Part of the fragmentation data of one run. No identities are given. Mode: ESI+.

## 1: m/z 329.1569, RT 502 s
80.8951 50
83.0130 16
98.9840 95
123.0871 32
134.9780 95
163.0030 17
197.0491 19
203.0390 100
255.0630 29
271.0830 19

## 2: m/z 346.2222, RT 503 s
80.9621 40
90.9280 30
102.0680 100
103.1230 40
123.0611 38
124.0630 23
224.0240 98
246.1960 30
247.2330 74
288.9980 23

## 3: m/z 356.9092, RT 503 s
80.9990 65
90.9591 100
123.0940 51
143.0220 63
159.0010 40
202.0410 44
216.0220 66
220.9391 78
250.1160 44
288.9630 31

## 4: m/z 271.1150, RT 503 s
80.8850 18
82.8830 11
88.0410 9
104.9930 48
116.9570 12
123.0630 11
135.0211 100
142.1090 17
144.9850 12
203.0741 9

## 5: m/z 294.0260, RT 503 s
57.0221 24
80.9240 39
101.0050 26
102.0850 57
123.1590 31
164.0070 100
176.0220 47
202.1190 41
203.1151 27
225.9471 28

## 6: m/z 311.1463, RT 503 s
72.9800 17
81.0090 13
90.9980 27
134.9970 39
175.0180 26
221.1210 78
224.9440 41
231.0110 23
238.9560 100
242.9330 19

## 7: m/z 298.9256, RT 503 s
80.8850 17
83.0580 7
90.9690 6
104.8970 21
117.0871 8
123.0681 5
162.9780 16
164.9931 19
240.9620 12
281.1380 100

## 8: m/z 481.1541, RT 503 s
80.9781 67
82.8980 53
90.8631 53
158.9191 59
164.8940 47
208.9790 34
216.9910 100
218.9451 92
227.0291 48
286.9471 30

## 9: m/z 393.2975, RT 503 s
57.9671 21
81.0270 58
102.0300 73
123.1420 100
143.1451 36
159.0691 29
184.1081 26
202.0210 52
210.0841 20
216.0780 40

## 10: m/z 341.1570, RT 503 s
73.0110 70
80.9980 38
91.0140 100
99.0411 66
146.9270 25
164.9580 20
205.0370 29
272.8680 36
283.0210 19
325.1090 31

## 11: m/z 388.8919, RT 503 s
80.9031 61
82.9621 29
134.9570 100
143.0670 17
184.9260 24
202.0400 18
252.9690 27
270.9890 40
272.9171 33
330.7030 17

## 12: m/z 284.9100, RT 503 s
80.8960 100
84.0820 5
90.9700 30
99.0070 4
123.0520 5
148.9550 9
158.9070 6
202.1581 4
242.9970 3
269.0211 4

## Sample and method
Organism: Homo sapiens
MS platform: Orbitrap Eclipse
Preparation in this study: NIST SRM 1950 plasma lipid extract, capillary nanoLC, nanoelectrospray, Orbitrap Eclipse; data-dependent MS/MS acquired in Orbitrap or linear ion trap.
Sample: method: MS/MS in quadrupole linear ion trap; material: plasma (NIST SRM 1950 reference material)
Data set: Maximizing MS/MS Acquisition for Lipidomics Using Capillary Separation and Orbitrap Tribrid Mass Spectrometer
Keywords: lipidomics, nanoLC, tribrid instrument
